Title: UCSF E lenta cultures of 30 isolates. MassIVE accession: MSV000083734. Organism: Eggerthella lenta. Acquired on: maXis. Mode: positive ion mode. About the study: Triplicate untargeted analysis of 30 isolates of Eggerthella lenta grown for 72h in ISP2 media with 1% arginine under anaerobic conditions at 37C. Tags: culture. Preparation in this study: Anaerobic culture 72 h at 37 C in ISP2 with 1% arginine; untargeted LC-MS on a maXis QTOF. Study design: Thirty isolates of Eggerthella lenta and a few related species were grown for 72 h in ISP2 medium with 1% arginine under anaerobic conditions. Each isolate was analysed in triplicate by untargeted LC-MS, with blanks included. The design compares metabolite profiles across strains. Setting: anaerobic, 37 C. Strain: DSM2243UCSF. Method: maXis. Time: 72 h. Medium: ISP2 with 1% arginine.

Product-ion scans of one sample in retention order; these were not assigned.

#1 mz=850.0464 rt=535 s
20-100%: 809.0146, 807.9999
5-20%: 850.0527, 675.9855, 564.9657, 563.9679, 403.1929, 255.1207, 245.9373, 243.9422, 228.9108, 223.0908, 179.1056, 123.0411

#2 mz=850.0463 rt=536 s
20-100%: 807.9999
5-20%: 850.0503, 809.0157, 675.9930, 327.1261, 253.1088, 248.9179, 247.9330, 227.9283, 225.9314, 139.0717, 137.0578, 123.0817, 123.0414

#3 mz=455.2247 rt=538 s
20-100%: 453.2591, 453.2141, 436.4145, 339.1376, 283.1175, 268.3042, 179.1042, 166.1222, 137.0596, 123.0411, 121.1027, 121.0620, 113.0595, 109.0630

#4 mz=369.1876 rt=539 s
20-100%: 369.1881, 367.2195, 367.1724, 237.1071, 183.0587, 137.0605, 123.0432, 97.0671
5-20%: 351.2820, 255.1238, 197.0806, 181.0847, 167.1091, 113.0600

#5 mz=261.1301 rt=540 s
20-100%: 261.1310
5-20%: 205.0125, 183.0205, 152.1589, 128.9743, 101.0600, 97.0640
0-5%: 259.1731, 257.0421, 225.1512, 157.1001, 133.9896, 119.0280, 85.0615

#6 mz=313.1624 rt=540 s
20-100%: 313.1597, 311.1495, 225.0374, 181.0843, 137.0554, 123.0411
5-20%: 299.0588, 228.0210, 207.0349, 197.0459, 138.0632, 121.1000, 113.0597, 97.1001

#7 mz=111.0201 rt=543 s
20-100%: 106.0146, 98.0020, 97.0091, 88.0037, 78.9989
5-20%: 100.0134, 98.9972, 93.0021, 89.0015, 83.9978, 79.9964
0-5%: 107.0113, 89.9982, 87.0062

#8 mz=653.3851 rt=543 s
20-100%: 653.3885
5-20%: 651.3255, 387.1992, 357.1501, 271.1540, 251.1208, 211.0955, 209.0764, 193.0806, 170.0575, 155.0327, 139.0768, 123.0785, 111.0795

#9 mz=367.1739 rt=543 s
20-100%: 365.1943, 365.1649, 309.1664, 307.1499, 251.1262, 223.0952, 221.0767, 193.0821, 165.0876, 149.1310, 137.0573, 124.1220, 123.0750, 123.0421

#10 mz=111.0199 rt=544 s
20-100%: 106.0147, 98.0018, 97.0092, 88.0039, 78.9980
5-20%: 107.0114, 101.0112, 100.0142, 91.0069, 89.0018, 83.9960, 79.9962
0-5%: 111.0224, 93.0022

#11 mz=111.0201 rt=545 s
20-100%: 106.0148, 98.0021, 97.0090, 88.0039, 78.9982
5-20%: 109.0185, 101.0104, 100.0114, 93.0033, 91.0094, 89.0026, 83.9972, 79.9956
0-5%: 84.9443

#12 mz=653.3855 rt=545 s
20-100%: 653.3871
5-20%: 651.2842, 650.4337, 297.0927, 267.1181, 265.1060, 255.1168, 253.1093, 197.0788, 181.0805, 137.0586, 123.0416, 99.0448
0-5%: 164.0796

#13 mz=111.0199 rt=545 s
20-100%: 97.0087, 88.0041, 78.9986
5-20%: 109.0214, 106.0144, 101.0119, 100.0117, 98.0033, 93.0013, 89.0028, 84.9941, 83.9967, 79.9967
0-5%: 107.0140

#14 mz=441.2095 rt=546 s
20-100%: 439.2587, 439.2201, 251.1275, 237.1119, 223.0918, 209.0768, 197.0807, 195.1023, 193.1183, 181.0834, 138.0655, 137.0578, 123.0808, 123.0422

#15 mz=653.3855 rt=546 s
20-100%: 653.3884
5-20%: 650.3373, 383.2036, 351.1808, 349.1704, 325.1268, 311.1589, 283.1507, 221.1182, 197.0780, 193.0807, 166.0554, 123.0410, 95.0471

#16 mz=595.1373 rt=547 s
20-100%: 476.9948, 475.0082, 419.0034, 167.0555, 149.0448, 147.0639, 91.0568
5-20%: 476.0050, 419.9911, 402.9819, 384.9518, 326.9636, 209.0758, 150.0438

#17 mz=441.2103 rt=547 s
20-100%: 441.2114, 439.2318, 439.1906, 251.1282, 237.1138, 195.1012, 183.0655, 181.0819, 177.0900, 141.0945, 123.0418, 121.0634, 99.0444, 97.0647

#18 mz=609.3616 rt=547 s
20-100%: 609.3615
5-20%: 607.2950, 403.2190, 339.1784, 309.1718, 279.1263, 255.1177, 251.0913, 193.0835, 181.0834, 137.0573, 131.0701, 123.0423, 111.0815

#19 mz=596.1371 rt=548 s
20-100%: 594.2755, 593.3148, 327.3377, 310.3113, 307.1190, 209.0815, 197.0770, 167.0551, 149.0458, 147.0640, 123.0795, 123.0424, 95.0842, 83.0841

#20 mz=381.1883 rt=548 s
20-100%: 381.1927, 379.2491, 379.1732, 363.3275, 253.1053, 209.0794, 193.0809, 191.0717, 179.1026, 137.0598, 123.0407, 99.0417
5-20%: 195.0995, 123.0782

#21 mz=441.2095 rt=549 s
20-100%: 441.2072, 439.2256, 269.1359, 251.1293, 235.1352, 223.0895, 209.0758, 197.0804, 195.0977, 177.0865, 155.0694, 137.0589, 123.0443, 99.0451

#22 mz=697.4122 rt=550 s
20-100%: 697.4126
5-20%: 695.3446, 493.2227, 383.2026, 255.1180, 253.0995, 237.1119, 223.0944, 179.0784, 139.0772, 137.0556, 123.0400, 97.0646, 95.0863

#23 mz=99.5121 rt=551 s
20-100%: 98.0056, 97.0109, 89.0023, 88.0040, 78.9987
5-20%: 84.9945, 79.9984

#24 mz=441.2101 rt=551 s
20-100%: 441.2090, 439.2373, 439.1940, 309.1642, 255.1226, 251.1382, 221.1120, 209.0759, 181.0846, 137.0563, 135.0832, 123.0439
5-20%: 253.1088, 179.0643

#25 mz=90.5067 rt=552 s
20-100%: 89.0020, 88.0033, 78.9981
5-20%: 88.1627, 79.8351

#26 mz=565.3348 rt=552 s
20-100%: 565.3327
5-20%: 563.2581, 502.4176, 310.3102, 285.1329, 255.1237, 209.0826, 197.0797, 181.0822, 137.0582, 123.0790, 123.0432, 109.1027, 97.0652

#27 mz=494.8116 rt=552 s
20-100%: 493.2767, 487.8331, 426.7955, 381.7959, 363.7930, 318.7921, 312.8018, 219.0957, 169.0884, 139.0358, 123.0414, 121.0642, 115.0772, 99.0441

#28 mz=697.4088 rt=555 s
20-100%: 697.4131
5-20%: 695.3292, 694.3235, 441.2045, 359.1713, 254.1069, 239.0889, 221.1158, 205.0785, 195.1039, 165.0502, 137.0585, 111.0762, 95.0516

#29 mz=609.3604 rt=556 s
20-100%: 609.3629
5-20%: 607.3222, 607.2899, 355.0730, 181.0816, 137.0553, 123.0429, 113.0596, 85.0997
0-5%: 237.1182, 157.0835, 141.0907, 123.0796, 97.0650

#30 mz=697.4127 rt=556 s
20-100%: 697.4179
5-20%: 415.1967, 413.1846, 375.1680, 337.1638, 255.1168, 231.0126, 197.0796, 183.0657, 180.0751, 123.0810, 123.0413, 97.0634, 95.0900

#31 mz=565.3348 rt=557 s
20-100%: 565.3348
5-20%: 563.5509, 563.2645, 335.1840, 310.3101, 307.1581, 299.3108, 282.2773, 280.2686, 179.0843, 139.1078, 131.0692, 97.0646, 83.0839

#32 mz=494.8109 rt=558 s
20-100%: 493.2381, 489.8050, 427.8058, 381.8033, 290.7964, 265.1793, 223.0975, 209.0749, 181.0847, 123.0413, 113.0611, 111.0803, 99.0440, 95.0842

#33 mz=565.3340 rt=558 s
20-100%: 565.3381
5-20%: 563.4074, 563.3304, 563.2688, 311.3025, 310.3132, 309.3225, 282.2785, 281.2989, 271.1198, 211.0978, 197.0789, 170.0569, 97.0992

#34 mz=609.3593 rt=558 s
20-100%: 609.3638, 123.0406
5-20%: 607.3212, 323.1464, 311.1465, 309.1270, 307.1242, 267.1176, 217.1057, 181.0824, 169.0874, 165.0887, 137.0563, 83.0857

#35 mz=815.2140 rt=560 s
20-100%: 415.0320, 355.0708, 328.9596, 299.0594, 281.0538, 266.9976, 239.0939, 197.0796, 149.1245, 149.0458, 137.0553, 123.0803, 123.0424, 101.0592

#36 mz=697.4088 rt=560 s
20-100%: 697.4160
5-20%: 411.1985, 339.1503, 329.1654, 253.1407, 233.1187, 225.1137, 211.0976, 197.0802, 137.0556, 123.0414, 99.0427, 97.0644, 95.0849

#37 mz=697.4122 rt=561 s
20-100%: 697.4139
5-20%: 369.1867, 341.1521, 311.1463, 277.1411, 237.1469, 237.1154, 197.0805, 179.1058, 165.0534, 139.0764, 123.0412
0-5%: 455.2505, 441.2013

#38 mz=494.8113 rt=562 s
20-100%: 493.2302, 489.8044, 426.7967, 363.7880, 336.7942, 318.7908, 267.1212, 215.7885, 172.8624, 143.8585, 137.0564, 123.1198, 123.0799, 123.0416

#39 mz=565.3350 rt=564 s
20-100%: 565.3352
5-20%: 563.3765, 312.3254, 310.3258, 282.2777, 281.2894, 197.0769, 139.0746, 137.0927, 125.0951, 123.0437, 121.0608, 97.0651, 95.0493

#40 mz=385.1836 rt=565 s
20-100%: 385.1830, 383.2083, 255.1171, 197.0814, 191.0007, 183.0642, 164.0825, 137.0566, 135.0818, 123.0807, 123.0424, 113.0580, 97.0652, 85.0661

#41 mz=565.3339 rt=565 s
20-100%: 565.3332
5-20%: 563.2685, 327.3384, 319.2290, 310.3092, 307.1500, 283.2805, 282.2802, 279.1162, 269.1387, 253.1049, 123.0407, 97.0641, 81.0681

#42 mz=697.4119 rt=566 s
20-100%: 697.4130
5-20%: 695.3445, 398.1757, 295.1500, 253.1014, 237.1128, 197.0704, 193.0151, 163.1469, 123.0785, 123.0427, 109.0649, 99.0435, 97.0625

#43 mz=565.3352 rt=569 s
20-100%: 565.3319
5-20%: 563.2844, 327.1440, 291.1179, 282.3141, 272.1146, 267.1185, 211.0997, 197.0807, 125.0583, 123.0811, 123.0411, 121.0655, 111.0421

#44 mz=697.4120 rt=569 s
20-100%: 697.4152
5-20%: 695.4020, 419.1882, 341.1509, 337.1644, 195.0980, 193.0816, 165.0550, 161.1318, 139.0759, 137.0590, 123.1192, 123.0781, 95.0846

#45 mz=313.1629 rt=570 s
20-100%: 313.1601, 311.1858, 311.1450, 195.1339, 195.1004, 183.0628, 181.0832, 123.0407, 113.0594, 109.0651, 83.0491, 80.0257
5-20%: 225.0713, 111.0412

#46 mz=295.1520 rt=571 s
20-100%: 295.1497, 293.1763, 293.1354, 237.1049, 177.0910, 123.0801, 123.0421
5-20%: 248.9893, 221.1110, 195.0983, 179.1056, 179.0667, 133.1003, 109.1033

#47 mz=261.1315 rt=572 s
20-100%: 261.1314
5-20%: 233.8999, 219.9915, 215.1516, 197.0894, 183.1022, 146.0169, 139.9999, 115.0808, 111.0497, 101.0590
0-5%: 205.1206, 147.0402, 109.1019

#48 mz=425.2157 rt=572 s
20-100%: 425.2099, 423.2365, 309.1706, 295.1496, 237.1124, 223.0997, 193.0803, 181.0821, 164.0807, 123.1183, 123.0812, 123.0428, 97.0650, 95.0830

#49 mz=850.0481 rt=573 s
20-100%: 809.0035, 807.9956
5-20%: 675.9749, 655.9643, 319.9302, 267.1247, 248.9144, 245.9345, 236.9603, 227.9297, 225.9268, 185.9504, 181.0855, 175.9904

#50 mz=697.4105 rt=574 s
20-100%: 697.4118
5-20%: 695.3545, 441.2482, 385.1904, 383.1682, 359.1607, 255.1239, 251.1261, 193.0866, 139.0659, 127.0401, 123.0392, 111.0823, 99.0423

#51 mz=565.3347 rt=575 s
20-100%: 565.3331
5-20%: 563.3047, 310.3094, 299.3073, 282.2820, 209.0766, 207.1005, 197.0834, 181.0852, 169.0434, 125.0595, 123.0812, 123.0417, 109.0653

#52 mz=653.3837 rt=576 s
20-100%: 653.3869
5-20%: 651.4474, 651.3394, 325.1628, 267.1218, 237.1072, 179.0692, 165.0533, 123.0439, 115.0780, 99.0420
0-5%: 199.0108, 124.0444, 85.0270

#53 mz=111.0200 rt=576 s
20-100%: 97.0092, 88.0038, 78.9990
5-20%: 106.0164, 100.0146, 98.0001, 93.0012, 89.0020, 83.9963, 79.9959
0-5%: 107.0113, 91.0083, 90.0002, 87.0065

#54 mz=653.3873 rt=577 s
20-100%: 653.3925
5-20%: 349.1965, 325.1498, 311.1487, 255.1590, 183.0628, 123.0785, 123.0398, 109.1020, 109.0670, 99.0825, 99.0425
0-5%: 651.5525, 137.0569

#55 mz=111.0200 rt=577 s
20-100%: 100.0129, 97.0094, 89.0018, 88.0041, 78.9986
5-20%: 106.0127, 98.0032, 93.0031, 83.9950
0-5%: 109.0185, 101.0106, 92.0062, 91.0073, 79.9986

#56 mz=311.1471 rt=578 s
20-100%: 311.1447, 309.1707, 309.1313, 276.2040, 238.1151, 181.0853, 163.0762, 139.0726, 137.0947, 135.1139, 135.0781, 123.0777, 123.0424, 93.0687

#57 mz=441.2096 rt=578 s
20-100%: 439.2826, 439.2090, 311.1526, 237.1080, 193.0864, 183.0636, 181.0855, 179.0705, 137.0581, 123.0811, 123.0395, 121.0596, 113.0590, 95.0872

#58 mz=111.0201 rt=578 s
20-100%: 106.0136, 98.0030, 97.0090, 89.0019, 88.0041, 78.9988
5-20%: 109.0180, 100.0112, 98.9984, 93.0013, 84.9922, 83.9974, 79.9967
0-5%: 101.0122

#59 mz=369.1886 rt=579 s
20-100%: 369.1872, 367.1990, 253.1068, 237.1087, 235.1469, 209.0749, 195.1010, 179.0682, 164.0862, 137.0595, 135.0767, 123.0801, 123.0430, 99.0437

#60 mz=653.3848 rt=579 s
20-100%: 653.3898
5-20%: 651.3616, 615.5664, 369.1923, 329.1513, 261.1100, 174.9953, 123.0810, 123.0430, 121.0680
0-5%: 287.1101, 257.1462, 253.1458, 137.1347

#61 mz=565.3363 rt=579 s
20-100%: 565.3369
5-20%: 562.3762, 327.3348, 313.1683, 311.3088, 310.3137, 299.3070, 282.2788, 253.1805, 227.0933, 193.0826, 123.0464, 97.0651, 83.0489

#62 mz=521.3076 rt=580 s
20-100%: 521.3096
5-20%: 519.3333, 519.2488, 281.0505, 235.1280, 209.0805, 207.0965, 195.1003, 123.0796, 123.0424, 115.0760, 111.0419, 109.0655, 99.0799

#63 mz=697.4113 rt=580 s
20-100%: 697.4147
5-20%: 311.1513, 271.1491, 240.0942, 211.0943, 199.0538, 195.0986, 165.0561, 163.0728, 137.0929, 121.1017, 113.0599, 101.0587, 83.0884

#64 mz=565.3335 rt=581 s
20-100%: 565.3358
5-20%: 563.4267, 563.2661, 562.3763, 375.2501, 357.1777, 310.3094, 283.2849, 282.2811, 189.9760, 187.0204, 123.0775, 97.0645
0-5%: 197.0741

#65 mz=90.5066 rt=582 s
20-100%: 89.0021, 88.0033, 83.9963, 78.9995
5-20%: 86.9391, 84.9457, 79.9958

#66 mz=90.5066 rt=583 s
20-100%: 88.0043, 79.9962, 78.9985
5-20%: 88.9990, 88.0541

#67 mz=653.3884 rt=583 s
20-100%: 653.3890
5-20%: 581.2897, 403.1882, 379.1876, 269.1349, 183.0634, 181.1225, 155.1084, 137.0559, 123.0779, 111.0435, 97.0660
0-5%: 187.0098, 123.1165

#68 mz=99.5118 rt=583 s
20-100%: 98.0040, 97.0097, 88.0045, 78.9987
5-20%: 93.0053, 88.9996, 83.0869, 79.0311

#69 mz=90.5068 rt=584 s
20-100%: 88.0031, 83.9961, 79.0001
5-20%: 89.0039, 84.9952, 79.9944
0-5%: 83.9351

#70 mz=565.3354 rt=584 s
20-100%: 565.3389
5-20%: 563.3573, 563.2637, 327.3371, 323.1487, 309.3263, 209.0826, 137.0956, 123.0803, 123.0419, 111.0801, 107.0860, 99.0435, 81.0681

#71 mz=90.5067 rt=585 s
20-100%: 88.0047, 78.9997
5-20%: 88.9987, 84.9943, 83.9343

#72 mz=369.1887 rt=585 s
20-100%: 369.1841, 367.1759, 367.1407, 355.0739, 255.1226, 221.1170, 179.1029, 165.0530, 149.1376, 139.1115, 123.0800, 123.0428, 111.0807, 97.0684

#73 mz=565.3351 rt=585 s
20-100%: 565.3375
5-20%: 563.4012, 563.3522, 563.2680, 489.2301, 327.3383, 310.3106, 282.2802, 197.0760, 191.1849, 123.0437, 101.0597, 99.0450, 97.0608

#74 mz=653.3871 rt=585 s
20-100%: 653.3852
5-20%: 335.1395, 295.1490, 255.1161, 253.1073, 233.1517, 181.0848, 179.0693, 137.0583, 123.0780, 113.0588, 99.0436, 97.0636, 85.0654

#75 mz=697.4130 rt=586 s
20-100%: 697.4125
5-20%: 365.1984, 325.1242, 123.1193, 123.0421, 111.0801, 99.0425, 95.0862
0-5%: 381.1830, 359.1674, 341.1662, 337.1953, 180.9779, 139.0767

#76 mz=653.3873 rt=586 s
20-100%: 653.3888
5-20%: 651.3557, 293.1345, 197.0759, 137.0551, 123.0811, 123.0406, 113.0604, 101.0594
0-5%: 651.4492, 352.1798, 235.1388, 221.2238, 205.0857

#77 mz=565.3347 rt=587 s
20-100%: 565.3336
5-20%: 563.3973, 310.3078, 291.1147, 269.1383, 209.0743, 193.0864, 141.0910, 137.0923, 123.0413, 121.1002, 115.0736, 109.1004, 97.0640

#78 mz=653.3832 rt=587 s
20-100%: 653.3864
5-20%: 329.1525, 311.1494, 287.1102, 223.0843, 209.0767, 199.0948, 183.0612, 179.0654, 155.0278, 143.1044, 139.0735, 137.0598, 123.0445

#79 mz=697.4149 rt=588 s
20-100%: 697.4151
5-20%: 397.1876, 383.1694, 337.1927, 335.1838, 329.1620, 271.1187, 267.1230, 183.0635, 181.0833, 137.0549, 123.0823, 109.0671, 99.0490

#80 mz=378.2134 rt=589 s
20-100%: 317.2122, 221.1520, 163.1088, 141.0871, 139.1123, 137.0584, 127.9765, 123.1131, 123.0783, 121.1001, 115.0747, 111.0455, 109.1021, 97.0638

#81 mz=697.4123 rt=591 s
20-100%: 697.4142
5-20%: 695.3438, 393.2267, 385.1887, 369.1833, 255.1245, 253.1103, 153.0949, 123.1130, 123.0801, 123.0399, 121.1020, 113.0610, 109.1023

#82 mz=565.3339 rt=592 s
20-100%: 565.3356, 310.3101, 299.3071, 282.2788
5-20%: 328.3373, 327.3375, 309.3268, 293.1732, 281.2872, 237.1112, 209.1183, 197.0836, 99.0459, 97.0642

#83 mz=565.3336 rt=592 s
20-100%: 565.3339, 327.3406, 311.3163, 310.3106, 309.3279, 299.3067, 283.2838, 282.2795, 281.2953
5-20%: 563.3499, 267.1211, 111.1166, 109.0986, 95.0842

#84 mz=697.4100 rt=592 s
20-100%: 697.4125, 123.0828
5-20%: 643.5809, 387.2001, 321.1573, 297.0640, 255.1178, 197.0755, 189.9747, 170.0535, 123.0410, 121.1012, 115.0771, 97.0683

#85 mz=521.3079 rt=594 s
20-100%: 521.3080
5-20%: 519.2364, 282.2778, 271.1128, 268.2657, 179.0673, 153.0926, 151.1496, 145.9965, 137.0985, 123.0431, 113.0591, 101.0603, 95.0834

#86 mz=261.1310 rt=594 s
20-100%: 261.1293
5-20%: 123.0788
0-5%: 244.1420, 238.9993, 223.0739, 196.0046, 188.0408, 184.1058, 183.1044, 178.9590, 165.1115, 162.9763, 138.0277, 115.9646

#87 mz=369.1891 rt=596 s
20-100%: 369.1854, 367.1620, 182.0818
5-20%: 309.1689, 253.1043, 195.0633, 179.0675, 173.1355, 137.0621, 135.0795, 123.0414, 109.1004, 97.0642, 83.0837

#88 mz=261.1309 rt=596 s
20-100%: 261.1313
0-5%: 259.1361, 221.0758, 209.9859, 201.1244, 177.1685, 175.0001, 173.0063, 160.1233, 121.0627, 116.0820, 101.0586, 96.0890, 87.0993

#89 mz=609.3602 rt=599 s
20-100%: 609.3596, 123.0407
5-20%: 607.3039, 606.4332, 311.1443, 295.1129, 263.1255, 223.0979, 197.0838, 185.0405, 181.0823, 137.0542, 135.0799, 113.0599

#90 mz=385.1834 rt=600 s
20-100%: 385.1866, 383.2251, 383.1652, 255.1220, 237.1056, 225.0442, 183.0638, 164.0847, 137.0574, 123.0423
5-20%: 271.1126, 197.0818, 181.0477, 179.1060
